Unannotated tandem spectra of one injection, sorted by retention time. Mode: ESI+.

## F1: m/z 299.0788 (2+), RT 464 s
strong (>30%): 301.0587
medium (5-30%): 283.0489 285.0274
weak (<5%): 62.9817 73.0467 91.0574 164.9207 265.4334 267.0168 268.9954 278.1220

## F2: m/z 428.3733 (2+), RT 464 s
strong (>30%): 85.0282 428.3707
medium (5-30%): 60.0808 98.9842 369.2984
weak (<5%): 76.1824 97.6830 105.6206 172.1649 208.9535 232.5395 238.2444 264.2455 272.9570

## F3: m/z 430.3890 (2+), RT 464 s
strong (>30%): 311.2937
medium (5-30%): 98.9839 430.3878
weak (<5%): 91.9918 115.7030 156.9983 170.7275 172.7682 183.6550 207.9082 262.6143 355.2422 399.1677 425.4551

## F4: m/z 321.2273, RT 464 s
strong (>30%): 69.9770 80.9478 98.9841 104.9921 123.1073 259.0594

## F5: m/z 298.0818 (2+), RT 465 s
strong (>30%): 300.0617
medium (5-30%): 282.0508 284.0306
weak (<5%): 73.0468 83.0854 91.0571 226.0430 266.0186 267.9984 283.0287

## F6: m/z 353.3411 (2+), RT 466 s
strong (>30%): 69.0697 83.0853 95.0854 97.1011 109.1010 111.1165 123.1166 137.1323 151.1479
medium (5-30%): 57.0700 71.0852 81.0697 127.1111 149.1321

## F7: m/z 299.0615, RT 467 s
strong (>30%): 283.0479 285.0277
medium (5-30%): 91.0571 91.9985 106.0081 109.1009 164.9197 227.0398 268.9971 299.0618
weak (<5%): 61.0020

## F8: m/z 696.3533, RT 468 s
strong (>30%): 60.0557
weak (<5%): 89.0127 89.0348 143.8500 169.1053 276.0010

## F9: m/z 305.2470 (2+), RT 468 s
strong (>30%): 64.9774 259.2415
medium (5-30%): 69.0698 81.0697 95.0852 109.1009 135.1165 149.1321 177.1629 203.1793 222.9662 239.1301 287.2366 305.2481

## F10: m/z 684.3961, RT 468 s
strong (>30%): 569.4033
medium (5-30%): 100.8934 121.1146 363.2229 401.2128 505.3182

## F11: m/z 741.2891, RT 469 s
strong (>30%): 659.2854
medium (5-30%): 91.9981 104.9923
weak (<5%): 64.0439 74.9306 97.1363 146.1219

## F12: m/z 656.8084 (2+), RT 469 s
strong (>30%): 527.1853 581.2418 582.2450 583.2479 637.3034 639.3102 659.2858
medium (5-30%): 337.0225 393.0863 525.1780 526.1823 584.2504 638.3075 660.2903

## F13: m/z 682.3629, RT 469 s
strong (>30%): 184.0730 195.0163 196.9281 272.8097 406.2909 581.2411 637.3061

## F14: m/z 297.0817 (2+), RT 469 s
strong (>30%): 299.0610
medium (5-30%): 281.0501 283.0298
weak (<5%): 73.0467 91.0572 225.0423 265.0181 266.9983

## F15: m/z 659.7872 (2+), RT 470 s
strong (>30%): 55.0478 69.9187 74.9501 77.0829 103.1858 113.6065 140.5679 188.1003 210.7252 330.3622 355.7865 430.7950 504.6705

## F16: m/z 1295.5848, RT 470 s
strong (>30%): 659.2863
weak (<5%): 103.0465 215.9604 230.2098 355.1696 391.1658 505.7684 660.2866 953.9054 1251.4220

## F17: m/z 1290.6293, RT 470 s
strong (>30%): 525.1777 581.2415 637.3030
medium (5-30%): 337.0233 393.0847 469.1159
weak (<5%): 147.1169 355.1118 355.6955 546.2556 582.2440

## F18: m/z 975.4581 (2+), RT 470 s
strong (>30%): 581.2412 637.3036 659.2854 660.2888
medium (5-30%): 337.0213 393.0851 525.1788 582.2464 638.3076
weak (<5%): 469.1179 526.1826 583.2513 661.2923 1090.0151

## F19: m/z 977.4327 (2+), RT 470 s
strong (>30%): 659.2857
medium (5-30%): 660.2882
weak (<5%): 661.2982 1915.0450

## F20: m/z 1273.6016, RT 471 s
strong (>30%): 525.1785 581.2415 637.3041
medium (5-30%): 337.0231 393.0868 469.1153 1086.5842
weak (<5%): 89.0361 170.8273 272.8427 359.2143 374.6546 663.5105 697.9909

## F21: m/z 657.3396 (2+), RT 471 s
strong (>30%): 337.0226 393.0857 525.1785 581.2410 582.2437 584.2501 637.3051 659.2857 660.2908
medium (5-30%): 57.0700 526.1834 583.2476 638.3069 640.3112

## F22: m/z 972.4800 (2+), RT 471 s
strong (>30%): 525.1796 581.2413 637.3041
medium (5-30%): 337.0224 393.0848 582.2452 638.3085
weak (<5%): 469.1160 526.1817 649.8524 679.0589 1088.8431 1593.0067 1742.4077

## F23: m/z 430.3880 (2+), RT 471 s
strong (>30%): 311.2935
medium (5-30%): 98.9840 430.3871
weak (<5%): 57.0701 126.7256 208.9533 340.9158 383.6309 390.7389

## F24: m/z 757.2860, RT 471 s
strong (>30%): 62.9818
medium (5-30%): 87.1228 111.0196 137.1451 271.9153 703.2221
weak (<5%): 52.9227

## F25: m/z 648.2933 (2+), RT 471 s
strong (>30%): 581.2407 659.2847
medium (5-30%): 337.0226 393.0833 424.3874 505.5374 525.1783 637.3036 660.2866 1015.3601
weak (<5%): 181.7784 184.0731 355.6854 469.1152

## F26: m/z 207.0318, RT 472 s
strong (>30%): 60.0559 64.9773 76.9600 95.0854 133.0563 207.0321

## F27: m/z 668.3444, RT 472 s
strong (>30%): 525.1777 581.2389 637.3016
medium (5-30%): 85.0151 102.9250 120.0786 121.0098 174.1803 179.0304 197.8804 232.8134 337.0226 617.3009

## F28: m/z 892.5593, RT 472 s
strong (>30%): 256.2628 337.0222 393.0852 525.1802 581.2413 637.3064
medium (5-30%): 219.8500 385.1611 469.1145 644.6202 650.1336 695.9675 806.7045

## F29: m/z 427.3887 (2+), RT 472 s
strong (>30%): 324.3252
weak (<5%): 53.6745 54.7805 55.2632 83.6541 84.7080 104.9919 120.9533 144.7507 164.9207 210.4468 233.8794 400.4216 419.2802

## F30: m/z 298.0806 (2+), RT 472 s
strong (>30%): 300.0616
medium (5-30%): 282.0507 284.0306
weak (<5%): 73.0467 91.0571 225.0436 226.0428 266.0192 267.9991 283.0313

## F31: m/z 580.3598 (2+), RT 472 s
strong (>30%): 99.0440 439.3412
medium (5-30%): 57.0701 63.7694 71.0489 71.0854 80.5616 82.0353 95.0856 97.6358 181.7762 272.5977 395.3126 471.4180

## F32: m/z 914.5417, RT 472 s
strong (>30%): 659.2830
medium (5-30%): 250.7596 356.2002 437.6501

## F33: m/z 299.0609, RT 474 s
strong (>30%): 283.0484 285.0274
medium (5-30%): 73.0468 91.0574 103.0119 227.0396 267.0181 268.9956 299.0613
weak (<5%): 51.9717 108.0606

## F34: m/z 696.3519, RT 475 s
strong (>30%): 60.0557
weak (<5%): 59.0604 104.1066 193.0406 277.9323 635.0242

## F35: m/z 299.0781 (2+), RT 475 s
strong (>30%): 301.0587
medium (5-30%): 283.0478 285.0277
weak (<5%): 73.0467 91.0571 107.3853 130.4673 167.3047 175.5158 186.1376 268.9963 308.8721

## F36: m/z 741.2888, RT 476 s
strong (>30%): 659.2864
medium (5-30%): 91.9917 104.9921 138.8572 309.2769 310.2792 481.8634 484.9992 738.8214

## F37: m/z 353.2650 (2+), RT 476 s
strong (>30%): 69.0699 109.1005 353.2657
medium (5-30%): 83.0853 85.5443 95.0853 97.1010 105.0764 108.0982 112.8369 132.1548 192.8947 210.1328 216.7352

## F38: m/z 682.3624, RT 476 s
strong (>30%): 51.3885 53.7147 56.5944 59.5171 67.4821 72.6191 76.5377 92.8399 119.3456 129.9417 469.1927 549.6251

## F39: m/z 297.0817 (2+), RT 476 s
strong (>30%): 299.0609
medium (5-30%): 281.0500 283.0298
weak (<5%): 73.0466 91.0572 225.0420 265.0186 266.9982

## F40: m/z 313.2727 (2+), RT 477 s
strong (>30%): 57.0700 71.0855 85.1011 95.0853 299.0605 313.2739
medium (5-30%): 57.0335 67.0542 69.0697 81.0698 83.0854 109.1008 163.1189 181.0828

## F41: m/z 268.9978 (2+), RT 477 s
strong (>30%): 104.9922
medium (5-30%): 62.9818 186.9952
weak (<5%): 50.5270 95.0851 109.1011 117.1763 121.1012 123.1166 126.3945 130.0808 151.5425 155.5775 165.7116

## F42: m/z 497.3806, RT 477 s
strong (>30%): 57.9224 104.1064 215.0395 248.2930 398.4651 497.3768

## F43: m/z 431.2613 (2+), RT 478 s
strong (>30%): 98.9840 312.2977
medium (5-30%): 74.9994 86.5925 89.0260 111.4205 167.5080 208.9526 210.9489 255.1143 341.2640 409.1427 431.2579 450.9539

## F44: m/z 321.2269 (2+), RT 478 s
strong (>30%): 51.0140 52.1341 52.5450 59.1630 60.3381 69.8168 77.3740 81.3524 85.4006 98.9840 123.4162 160.7829 165.2098 199.2869

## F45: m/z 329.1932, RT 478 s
strong (>30%): 98.9840
medium (5-30%): 69.8866 76.0739 123.0415 137.0571 164.9201 171.8055 174.9919 181.0835 189.8644 197.0771 228.0216 255.1210 272.2096

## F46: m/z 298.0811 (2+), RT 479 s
strong (>30%): 300.0615
medium (5-30%): 282.0504 284.0308
weak (<5%): 73.0467 91.0570 226.0431 266.0197 267.9981 283.0294

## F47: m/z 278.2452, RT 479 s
strong (>30%): 91.9918 121.0045 121.0127 178.1881 278.2473

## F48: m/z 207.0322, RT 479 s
strong (>30%): 60.0557 77.8905 95.0856 119.0854 159.8477 176.9856 186.1220 189.1263 207.0323
medium (5-30%): 60.0009

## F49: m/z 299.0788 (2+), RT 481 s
strong (>30%): 301.0588
medium (5-30%): 283.0475 285.0276
weak (<5%): 91.0573 93.0538 103.3136 109.0666 121.1152 146.5329 164.9193 227.0400 241.0676 267.0168 268.9957

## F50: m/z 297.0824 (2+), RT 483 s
strong (>30%): 299.0609
medium (5-30%): 281.0500 283.0298
weak (<5%): 73.0467 91.0572 225.0423 265.0180 266.9981

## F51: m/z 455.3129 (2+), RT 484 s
strong (>30%): 455.3117
medium (5-30%): 120.0439 150.0651 209.6581 285.4586

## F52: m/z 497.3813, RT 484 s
strong (>30%): 56.9713 57.0531 106.9133 173.1324 174.7971 251.0185 497.3817

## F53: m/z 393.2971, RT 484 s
strong (>30%): 64.9775 393.2970
medium (5-30%): 80.9734 198.2270

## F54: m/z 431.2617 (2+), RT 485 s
strong (>30%): 98.9840
medium (5-30%): 63.6767 74.9994 76.7794 100.1026 111.1308 139.8511 146.3331 152.8814 208.9528 210.9508 311.2923 312.2976 355.5729

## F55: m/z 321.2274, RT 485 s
strong (>30%): 80.9476 91.9986 98.9840 123.0799 150.1717 282.8400

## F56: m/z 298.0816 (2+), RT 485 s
strong (>30%): 300.0616
medium (5-30%): 282.0500 284.0303
weak (<5%): 73.0469 91.0573 226.0431 266.0207 267.9982 283.0298

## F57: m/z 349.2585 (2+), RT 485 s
strong (>30%): 57.0700 85.1011 149.0231
weak (<5%): 73.4981 94.2413 95.6474 99.4912 167.0340 194.6938 223.6484 261.7781 287.2469 308.2556 363.4886

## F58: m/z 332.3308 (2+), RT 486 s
strong (>30%): 91.0541 332.3302
medium (5-30%): 57.0700 58.0652 71.0855 109.1010 171.0141 172.0138 240.1135 240.2683 308.2126
weak (<5%): 95.0856 153.0036 314.2781

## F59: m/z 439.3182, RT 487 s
strong (>30%): 439.3173
medium (5-30%): 252.7357 283.9056 421.3075
weak (<5%): 117.0188

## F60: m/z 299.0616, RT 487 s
strong (>30%): 283.0486 285.0280
medium (5-30%): 73.0468 91.0572 164.9205 258.1364 267.0180 268.9958 284.0295 293.0450 299.0637

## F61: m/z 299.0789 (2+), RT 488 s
strong (>30%): 301.0587
medium (5-30%): 283.0482 285.0270
weak (<5%): 62.9821 64.6544 73.0468 91.0571 121.9075 164.9200 171.1721 267.0189 268.9959 284.0299

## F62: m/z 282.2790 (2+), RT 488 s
strong (>30%): 300.0616
medium (5-30%): 69.0699 83.0854 95.0855 97.1010 247.2418 282.2785 284.0304
weak (<5%): 57.0700 81.0698 111.1167 135.1164 265.2529 267.9985

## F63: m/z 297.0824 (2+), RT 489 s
strong (>30%): 299.0610
medium (5-30%): 281.0503 283.0298
weak (<5%): 73.0467 91.0573 225.0424 265.0195 266.9986

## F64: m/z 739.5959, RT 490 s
strong (>30%): 739.5953
medium (5-30%): 56.9919 74.0879 141.9675 151.0818 299.9197 356.1230 627.6111

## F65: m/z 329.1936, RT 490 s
strong (>30%): 98.9840
medium (5-30%): 97.0127 123.0410 128.9545 133.0637 164.9207 181.0820 183.0615 197.0782 208.9232 245.0580 255.1194 329.1939
weak (<5%): 57.0698

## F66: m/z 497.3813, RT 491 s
strong (>30%): 65.8814 77.0836 83.0853 187.7900 355.0139 355.2468 497.3788

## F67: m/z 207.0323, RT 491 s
strong (>30%): 53.0667 60.0556 109.1016 116.1284 202.1343 207.0316

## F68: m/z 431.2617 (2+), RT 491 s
strong (>30%): 98.9841
medium (5-30%): 53.3200 66.5332 74.5308 170.0816 176.9515 209.1672 271.9868 312.2980 323.4015

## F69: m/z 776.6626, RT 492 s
strong (>30%): 60.0558
medium (5-30%): 65.9836 68.0888 74.9740 89.1018 179.0119 477.0861 589.6472 703.0781

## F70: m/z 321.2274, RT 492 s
strong (>30%): 62.0838 80.9476 98.9841 104.8578 167.8825 174.0012 242.8608 243.0090

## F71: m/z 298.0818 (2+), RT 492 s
strong (>30%): 300.0618
medium (5-30%): 282.0515 284.0305
weak (<5%): 73.0468 91.0572 226.0429 266.0193 267.9990

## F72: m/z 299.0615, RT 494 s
strong (>30%): 283.0485 285.0267 299.0612
medium (5-30%): 73.0467 80.9480 91.0572 109.1016 141.0574 159.8558 264.9427 267.0169 268.9972

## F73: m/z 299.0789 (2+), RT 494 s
strong (>30%): 301.0587
medium (5-30%): 283.0490 285.0272
weak (<5%): 62.9819 73.0467 91.0572 164.9202 174.5325 253.0041 267.0168 268.9962 281.0577

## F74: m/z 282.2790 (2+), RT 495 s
strong (>30%): 300.0617
medium (5-30%): 282.2781 284.0301
weak (<5%): 57.0701 69.0697 71.0854 73.0465 81.0694 83.0854 91.0573 95.0856 97.1010 111.1167 267.9993

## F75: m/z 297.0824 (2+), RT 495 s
strong (>30%): 299.0611
medium (5-30%): 281.0501 283.0299
weak (<5%): 73.0468 91.0572 225.0427 265.0182 266.9983

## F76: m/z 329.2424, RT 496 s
strong (>30%): 98.9839 329.2419
medium (5-30%): 68.0376 77.9867 123.0414 137.0574 137.0967 164.9199 174.9915 183.0622 255.1188 297.8339

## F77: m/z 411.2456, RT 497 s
strong (>30%): 329.2417
medium (5-30%): 62.9818 104.9922 329.2796
weak (<5%): 57.0700 71.0853 85.1007 89.0557 174.1097 388.9159

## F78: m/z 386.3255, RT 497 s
strong (>30%): 386.3248
medium (5-30%): 91.9213 230.1993

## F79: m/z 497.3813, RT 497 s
strong (>30%): 66.8017 207.6510 238.1533 272.7425 274.6175

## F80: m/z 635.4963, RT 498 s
strong (>30%): 329.2418
weak (<5%): 54.9607 76.9690 80.9768 314.8524

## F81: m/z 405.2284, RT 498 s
strong (>30%): 164.9209 171.0133 187.0084
medium (5-30%): 101.0784 140.9970 142.8884 143.8874 156.1838 156.9979 405.2291

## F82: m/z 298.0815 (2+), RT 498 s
strong (>30%): 300.0617
medium (5-30%): 282.0508 284.0305
weak (<5%): 73.0468 91.0572 226.0437 266.0182 267.9993 283.0303

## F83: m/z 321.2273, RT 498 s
strong (>30%): 88.0732 98.9842 131.9208

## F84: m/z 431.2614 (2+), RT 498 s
strong (>30%): 74.0963 98.9841
medium (5-30%): 51.3053 60.3608 66.3500 80.7740 105.2509 106.3468 111.0408 123.0415 143.8584 159.0427 208.9521 256.8280

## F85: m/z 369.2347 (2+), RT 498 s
strong (>30%): 62.9818 109.1010 135.1165 147.1170 161.1319 324.3256
medium (5-30%): 81.0698 83.0854 93.0695 95.0854 97.1012 121.1010 149.1320 209.0797

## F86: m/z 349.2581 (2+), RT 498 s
strong (>30%): 57.0700 149.0231
medium (5-30%): 85.1010
weak (<5%): 99.1168 167.0337

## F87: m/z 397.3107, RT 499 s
strong (>30%): 187.0216 198.1010 323.6604 329.2412 379.3133 397.3132
medium (5-30%): 52.0778 53.9956 97.1263 100.0577 102.0459 139.0629 143.1588

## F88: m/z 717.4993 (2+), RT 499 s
strong (>30%): 329.2420
medium (5-30%): 104.9921 105.0696 117.0695 372.3273 382.3058 384.3257 400.3199 401.3516
weak (<5%): 184.0730 371.0401 417.3442 681.8202 703.1145

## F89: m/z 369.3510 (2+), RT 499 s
strong (>30%): 62.9818 81.0698 95.0851 109.1010 135.1167 147.1166 161.1326 175.1482 369.3494
medium (5-30%): 121.1011 123.1164 133.1011 149.1323 324.3255

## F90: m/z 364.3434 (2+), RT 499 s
strong (>30%): 57.0700 67.0542 81.0699 95.0852 97.0647 107.0854 121.1012 135.1165 149.0229 149.1322 254.2861 272.2966 346.3322
medium (5-30%): 203.0521

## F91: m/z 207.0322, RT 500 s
strong (>30%): 60.0557 91.9907 109.1012 144.1657 207.0326

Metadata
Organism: Homo sapiens
Acquired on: Thermo Q Exactive Orbitrap
Method: reversed phase C18, positive mode
Genotype: wild type
Strain: A549
Treatment: 13C3 serine tracer
Time: 24 hours
Material: lung cancer cells
Title: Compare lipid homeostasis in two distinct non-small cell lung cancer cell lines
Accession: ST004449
